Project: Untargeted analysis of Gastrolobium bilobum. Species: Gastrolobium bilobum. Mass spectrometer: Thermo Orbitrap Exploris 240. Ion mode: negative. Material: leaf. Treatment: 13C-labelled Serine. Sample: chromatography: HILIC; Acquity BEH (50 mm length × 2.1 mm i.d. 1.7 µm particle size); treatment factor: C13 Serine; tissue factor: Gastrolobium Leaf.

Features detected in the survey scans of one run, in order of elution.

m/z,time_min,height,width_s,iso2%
328.9039,2.27,6.4e4,4,-
132.0303,2.28,3.6e5,0,-
93.0206,2.28,1.4e5,3,-
200.0177,2.28,7.6e4,2,-
305.0491,2.28,5.5e5,2,-
290.9523,2.28,1.2e5,9,-
182.9779,2.28,8.5e4,1,-
357.1040,2.28,8.0e4,2,-
203.9367,2.28,7.1e4,3,-
287.0500,2.28,5.8e4,1,-
296.9815,2.29,3.5e5,8,-
355.0460,2.29,2.1e5,2,-
251.9891,2.29,1.7e5,1,-
267.9529,2.29,1.2e5,1,-
325.0778,2.29,7.5e4,1,-
142.9751,2.29,7.4e4,2,-
186.9342,2.29,7.2e4,2,-
227.0328,2.29,7.0e4,2,-
331.9842,2.29,4.9e5,1,-
168.9812,2.29,3.7e5,1,-
362.8753,2.29,3.2e5,4,-
230.0070,2.29,2.0e5,1,-
164.9570,2.29,2.0e5,4,-
324.0937,2.29,1.8e5,1,-
176.9360,2.29,1.6e5,2,-
249.9423,2.29,1.3e5,2,-
135.0300,2.29,1.2e5,1,-
218.9653,2.29,1.1e5,4,-
143.9521,2.29,9.2e4,1,-
207.0145,2.29,7.7e4,1,-
157.9314,2.29,7.3e4,2,-
173.0092,2.29,7.0e4,2,-
175.9418,2.29,7.0e4,2,-
434.8644,2.29,5.7e4,1,-
233.9298,2.29,4.5e5,2,-
147.0299,2.29,2.5e5,2,-
188.9416,2.29,2.0e5,1,-
216.9284,2.29,1.7e5,2,-
336.8875,2.29,1.2e5,2,-
210.9626,2.29,1.1e5,1,-
185.9474,2.29,9.1e4,2,-
349.9661,2.29,7.7e4,1,-
138.8602,2.29,7.4e4,4,-
189.9403,2.29,6.8e4,2,-
273.9710,2.29,5.9e4,1,-
194.9465,2.29,4.2e5,2,-
390.8704,2.29,3.3e5,2,-
314.9055,2.29,2.0e5,1,-
248.9219,2.29,1.7e5,2,-
292.9234,2.29,9.1e4,1,-
237.8976,2.29,8.9e4,2,-
272.9582,2.29,8.3e4,1,-
227.0602,2.29,8.2e4,2,-
305.8852,2.29,7.6e4,3,-
408.8809,2.29,7.0e4,2,-
155.8742,2.29,6.6e4,3,-
371.9482,2.29,5.6e4,1,-
159.9653,2.29,5.1e4,1,-
196.8944,2.30,1.2e5,3,-
255.0552,2.30,1.1e5,2,-
284.9159,2.30,9.4e4,2,-
412.8825,2.30,8.0e4,1,-
111.0088,2.30,5.8e4,1,-
200.9863,2.30,5.7e4,2,-
136.8631,2.30,3.8e5,7,-
68.9957,2.30,8.7e4,2,-
82.9719,2.30,6.3e4,5,-
266.8824,2.30,6.3e4,3,-
159.8869,2.30,6.8e4,3,-
311.0151,2.31,5.8e4,3,-
93.0079,2.31,4.8e5,6,-
346.9784,2.31,7.9e4,8,-
294.8713,2.31,7.0e4,2,-
161.8845,2.31,5.5e4,3,-
310.8872,2.31,5.1e4,2,-
264.8819,2.31,8.8e4,4,-
326.9033,2.31,7.0e4,3,-
332.8694,2.31,6.8e4,4,-
232.9447,2.32,7.3e4,2,-
228.0642,2.32,5.1e4,6,-
146.9660,2.32,2.6e5,2,-
68.9959,2.32,9.3e4,2,-
255.9873,2.32,7.2e4,2,-
333.0593,2.32,6.0e4,1,-
197.9632,2.33,7.4e4,2,-
240.8708,2.33,5.2e4,1,-
276.0337,2.33,4.2e5,3,-
182.9776,2.33,8.1e4,3,-
89.0244,2.34,5.1e5,16,-
198.8947,2.34,5.7e4,4,-
203.0197,2.34,1.0e5,2,-
405.1014,2.34,8.1e4,2,-
251.9607,2.34,7.7e4,1,-
253.9584,2.34,5.4e4,1,-
161.0455,2.34,4.8e4,5,-
163.0612,2.34,9.1e4,1,-
309.0795,2.34,8.0e4,2,-
135.0299,2.34,6.8e4,1,-
219.0145,2.34,5.6e4,2,-
209.0667,2.34,4.1e5,1,-
149.0456,2.34,2.5e5,1,-
319.0346,2.34,1.9e5,1,-
271.0814,2.34,1.4e5,1,-
222.0496,2.34,9.3e4,2,-
129.0194,2.34,8.1e4,2,-
293.0635,2.34,6.0e4,1,-
241.0919,2.35,5.0e5,1,-
131.0826,2.35,3.8e5,1,-
347.2162,2.35,2.7e5,1,-
393.2217,2.35,2.2e5,1,-
387.0222,2.35,8.0e4,2,-
174.1015,2.35,7.9e4,1,-
447.1409,2.35,7.2e4,1,-
273.0292,2.35,6.1e4,1,-
567.3332,2.35,1.4e5,1,-
219.1099,2.35,1.1e5,1,-
369.1979,2.35,1.1e5,1,-
365.1682,2.35,7.4e4,1,-
163.0249,2.35,6.5e4,2,-
156.0778,2.35,5.9e4,1,-
182.9777,2.35,1.0e5,3,-
389.0227,2.35,6.6e4,1,-
228.9791,2.35,5.6e4,1,-
99.0088,2.35,5.2e4,1,-
327.0309,2.35,5.0e4,3,-
321.0351,2.35,1.2e5,2,-
129.9758,2.36,1.2e5,1,-
180.9731,2.36,9.1e4,2,-
68.9958,2.36,8.7e4,1,-
275.0296,2.36,8.0e4,1,-
146.9659,2.36,2.2e5,1,-
326.9031,2.36,5.7e4,1,-
82.9719,2.36,5.4e4,9,-
388.8416,2.37,9.8e4,3,-
225.8973,2.37,5.9e4,2,-
209.9190,2.37,2.0e5,2,-
68.9959,2.37,7.9e4,1,-
132.9351,2.37,7.1e4,1,-
239.9031,2.37,7.0e4,2,-
351.8674,2.37,6.3e4,2,-
184.8898,2.37,5.6e4,3,-
392.8372,2.37,5.5e4,1,-
148.9188,2.37,4.5e5,2,-
104.9290,2.37,9.9e4,1,-
410.8425,2.37,9.7e4,2,-
196.9219,2.37,9.6e4,2,-
335.8910,2.37,8.8e4,2,-
357.8496,2.37,7.4e4,1,-
100.9047,2.37,6.9e4,1,-
173.9262,2.37,6.6e4,2,-
108.9356,2.37,6.0e4,6,-
342.8549,2.37,5.8e5,1,29
235.9261,2.37,3.4e5,2,-
148.9390,2.37,2.6e5,2,-
102.9335,2.37,2.1e5,1,-
488.7890,2.37,1.5e5,1,-
285.9085,2.37,1.3e5,2,-
490.7849,2.37,1.1e5,1,-
408.8464,2.37,1.1e5,2,-
150.9345,2.37,9.0e4,2,-
390.8400,2.37,6.1e4,2,-
492.7817,2.37,5.2e4,1,-
227.0549,2.38,4.6e5,1,-
130.9397,2.38,1.4e5,2,-
211.9145,2.38,7.8e4,2,-
292.9814,2.38,7.2e4,3,-
359.8451,2.38,7.0e4,1,-
338.8591,2.38,3.5e5,2,-
193.9322,2.38,6.8e4,1,-
486.7894,2.38,6.7e4,2,-
163.9136,2.38,6.4e4,2,-
311.1689,2.38,5.4e4,2,-
260.9163,2.38,1.4e5,4,-
476.8334,2.38,6.6e4,2,-
160.8927,2.38,5.4e4,4,-
126.9050,2.38,5.2e4,9,-
165.9292,2.38,5.2e4,3,-
406.8467,2.38,8.1e4,5,-
262.9117,2.38,6.9e4,3,-
100.9050,2.39,6.5e4,1,-
193.9267,2.39,6.2e4,2,-
226.9092,2.39,6.0e4,2,-
90.9997,2.39,3.4e5,2,-
159.8868,2.39,1.1e5,7,-
328.9039,2.39,9.0e4,4,-
299.9192,2.39,9.7e4,4,-
68.9959,2.39,9.6e4,2,-
474.8342,2.39,6.6e4,5,-
227.0581,2.39,6.1e4,3,-
212.8818,2.40,5.4e4,6,-
182.9993,2.40,8.9e4,1,-
98.9068,2.41,2.0e5,6,-
91.0003,2.41,3.4e5,3,-
182.9777,2.41,9.5e4,1,-
224.8035,2.41,5.3e4,3,-
132.9918,2.41,4.3e5,12,-
138.8602,2.42,8.7e4,4,-
259.0436,2.42,2.1e5,4,-
136.8631,2.42,4.7e5,5,-
248.9605,2.42,7.5e4,4,-
164.9571,2.42,7.0e4,4,-
68.0016,2.42,9.3e4,2,-
264.8819,2.43,6.3e4,2,-
276.0337,2.43,2.1e5,4,-
129.9758,2.43,1.8e5,5,-
196.8943,2.43,7.7e4,5,-
394.8906,2.44,1.3e5,4,-
210.8841,2.44,7.6e4,5,-
157.8719,2.44,5.4e4,5,-
180.9731,2.44,1.0e5,6,-
155.8742,2.44,8.4e4,5,-
232.7639,2.44,5.7e4,5,-
230.7664,2.44,5.1e4,2,-
242.9436,2.45,7.0e4,2,-
234.7614,2.45,6.1e4,3,-
142.8966,2.45,8.1e4,6,-
258.9159,2.45,3.2e5,5,-
189.9315,2.45,2.0e5,3,-
100.9050,2.45,6.9e4,4,-
182.9778,2.46,1.0e5,4,-
145.9418,2.46,6.7e4,3,-
335.8620,2.46,8.6e4,2,-
326.9034,2.46,1.8e5,5,-
472.8337,2.46,1.0e5,4,-
247.9600,2.46,5.9e4,4,-
229.0089,2.46,5.7e4,7,-
408.8231,2.46,6.0e4,3,-
476.7759,2.46,5.2e4,1,-
388.8741,2.47,5.6e4,3,-
482.7889,2.47,5.0e4,2,-
333.0593,2.47,3.4e5,1,-
197.9631,2.47,1.9e5,5,-
128.8781,2.47,8.1e4,2,-
290.9810,2.47,7.8e4,6,-
349.8671,2.47,7.2e4,3,-
68.9960,2.47,1.0e5,6,-
404.8463,2.47,9.5e4,3,-
191.9322,2.47,7.5e4,3,-
340.8358,2.47,7.2e4,2,-
386.8413,2.47,2.5e5,2,-
320.8865,2.47,8.5e4,3,-
337.8610,2.47,4.9e4,2,-
170.8708,2.48,4.8e5,3,-
207.9186,2.48,5.5e5,2,-
197.8898,2.48,5.4e5,2,-
326.8300,2.48,1.9e5,2,-
199.8868,2.48,1.5e5,3,-
163.9288,2.48,1.3e5,2,-
126.8810,2.48,1.2e5,2,-
153.9000,2.48,1.0e5,1,-
138.9069,2.48,9.5e4,2,-
328.8275,2.48,8.4e4,1,-
189.8890,2.48,5.7e4,2,-
440.8840,2.48,5.4e4,1,-
136.9098,2.48,2.6e5,3,-
372.8963,2.48,1.2e5,1,-
294.9535,2.48,6.3e4,1,-
353.8491,2.48,5.8e4,2,-
486.8771,2.48,5.0e4,1,-
226.9660,2.48,3.4e5,1,14
182.8967,2.48,2.7e5,2,-
239.9031,2.48,1.1e5,1,-
355.8918,2.48,6.0e4,1,-
160.8927,2.48,5.3e4,2,-
294.8800,2.49,4.3e5,1,50
289.9491,2.49,3.7e5,1,25
418.8895,2.49,1.9e5,1,35
285.9085,2.49,1.6e5,1,-
386.9393,2.49,1.5e5,1,-
302.9135,2.49,1.2e5,1,-
303.9120,2.49,1.2e5,1,-
175.9687,2.49,1.1e5,1,-
340.9466,2.49,1.1e5,1,-
162.8934,2.49,7.2e4,1,-
246.9598,2.49,7.1e4,1,-
387.9409,2.49,7.0e4,1,-
388.9369,2.49,5.8e4,1,-
156.8948,2.49,5.6e4,2,-
108.9356,2.49,5.5e4,1,-
235.9261,2.49,4.8e5,1,-
321.8990,2.49,3.1e5,1,16
130.9836,2.49,1.8e5,1,-
225.8973,2.49,1.6e5,1,-
354.8912,2.49,1.3e5,1,-
335.8909,2.49,8.1e4,1,-
206.9727,2.49,7.3e4,2,-
187.8888,2.49,6.8e4,1,-
276.9139,2.49,6.7e4,1,-
257.9133,2.49,6.0e4,1,-
336.8587,2.49,5.0e5,3,-
450.8394,2.49,9.1e4,1,-
334.8637,2.49,8.4e4,3,-
100.9051,2.49,7.0e4,1,-
188.8877,2.49,7.0e4,2,-
159.8939,2.49,5.4e4,1,-
229.8742,2.49,5.1e4,2,-
172.8679,2.49,3.1e5,3,-
190.8883,2.49,1.1e5,2,-
275.8797,2.49,9.2e4,1,-
184.8897,2.49,5.7e4,3,-
187.8610,2.50,2.4e5,1,-
189.8581,2.50,1.6e5,1,-
160.8421,2.50,1.3e5,1,-
162.8391,2.50,1.1e5,3,-
214.8799,2.50,7.1e4,1,-
192.8904,2.50,5.0e4,3,-
175.9370,2.50,6.9e4,1,-
176.9169,2.50,2.8e5,1,-
216.9094,2.50,2.2e5,1,-
229.9371,2.50,1.5e5,1,-
346.9785,2.50,1.3e5,2,-
196.8564,2.50,1.1e5,1,-
164.9351,2.50,7.0e4,1,-
289.0236,2.51,5.0e5,1,-
89.0244,2.51,4.3e5,1,-
187.9418,2.51,3.8e5,1,-
232.9319,2.51,3.4e5,1,-
346.8142,2.51,3.2e5,1,-
314.8643,2.51,2.6e5,1,-
254.8944,2.51,2.4e5,1,-
237.8880,2.51,2.1e5,1,-
97.9594,2.51,1.6e5,1,-
133.0142,2.51,1.4e5,1,-
314.8766,2.51,1.4e5,1,-
98.9643,2.51,1.3e5,1,-
262.9024,2.51,1.2e5,1,-
210.9404,2.51,1.2e5,2,-
198.9189,2.51,1.1e5,1,-
233.9299,2.51,9.0e4,1,-
348.8116,2.51,7.6e4,1,-
336.8467,2.51,6.2e4,1,-
191.0197,2.51,3.0e5,1,-
242.8504,2.51,1.1e5,1,-
220.9625,2.51,6.8e4,2,-
248.8471,2.51,6.6e4,1,-
240.8495,2.51,6.5e4,1,-
390.8702,2.51,5.1e4,1,-
320.8277,2.51,5.7e5,1,-
314.8291,2.51,3.9e5,1,-
318.8270,2.51,3.4e5,1,-
317.8280,2.51,3.2e5,1,-
322.8306,2.51,2.5e5,0,-
218.9653,2.51,2.0e5,2,-
319.8282,2.51,2.0e5,1,-
316.8271,2.51,1.9e5,1,-
227.0552,2.51,1.2e5,1,-
294.8523,2.51,9.0e4,1,-
362.8268,2.51,6.6e4,1,-
232.9229,2.51,6.0e4,2,-
226.9183,2.51,5.3e4,1,-
227.0597,2.51,1.1e5,2,-
200.9864,2.51,7.9e4,1,-
384.8096,2.51,5.2e4,1,-
240.8708,2.51,5.1e4,4,-
196.8848,2.51,2.0e5,2,-
310.8653,2.51,9.3e4,2,-
68.9959,2.51,8.9e4,2,-
160.8421,2.52,1.9e5,4,-
182.9990,2.52,9.7e4,1,-
342.8151,2.52,7.4e4,2,-
187.8888,2.52,6.9e4,11,-
187.8610,2.52,3.0e5,4,-
214.8800,2.52,1.1e5,2,-
191.9313,2.52,8.8e4,1,-
264.8724,2.52,7.6e4,2,-
146.9234,2.52,4.9e4,5,-
189.8582,2.52,2.3e5,3,-
272.9589,2.52,1.1e5,2,-
338.8595,2.52,7.6e4,4,-
234.8323,2.52,5.0e4,12,-
344.9789,2.53,5.0e4,2,-
305.9101,2.53,9.2e4,4,-
161.8846,2.53,7.8e4,2,-
296.8771,2.53,5.4e4,4,-
224.9087,2.53,1.8e5,3,-
182.9989,2.53,1.1e5,1,-
93.0078,2.53,4.2e5,1,-
138.8602,2.53,8.9e4,3,-
335.8910,2.53,6.4e4,1,-
184.8897,2.53,5.5e4,8,-
304.9087,2.54,4.4e5,4,-
306.9069,2.54,8.1e4,3,-
199.8869,2.54,2.3e5,9,-
334.8634,2.54,9.3e4,5,-
195.8945,2.54,6.4e4,5,-
102.9488,2.54,1.8e5,5,-
163.9288,2.54,1.2e5,8,-
100.9050,2.54,8.4e4,2,-
153.9000,2.54,1.3e5,6,-
321.8992,2.54,9.1e4,4,-
228.9791,2.54,6.1e4,1,-
232.7639,2.54,5.4e4,11,-
155.8742,2.55,6.4e4,5,-
290.9810,2.55,5.5e4,4,-
207.9186,2.55,5.8e5,17,-
294.8800,2.55,1.1e5,4,-
68.9960,2.55,9.2e4,5,-
82.9719,2.55,5.1e4,2,-
108.9356,2.55,7.0e4,2,-
376.8123,2.55,6.5e4,3,-
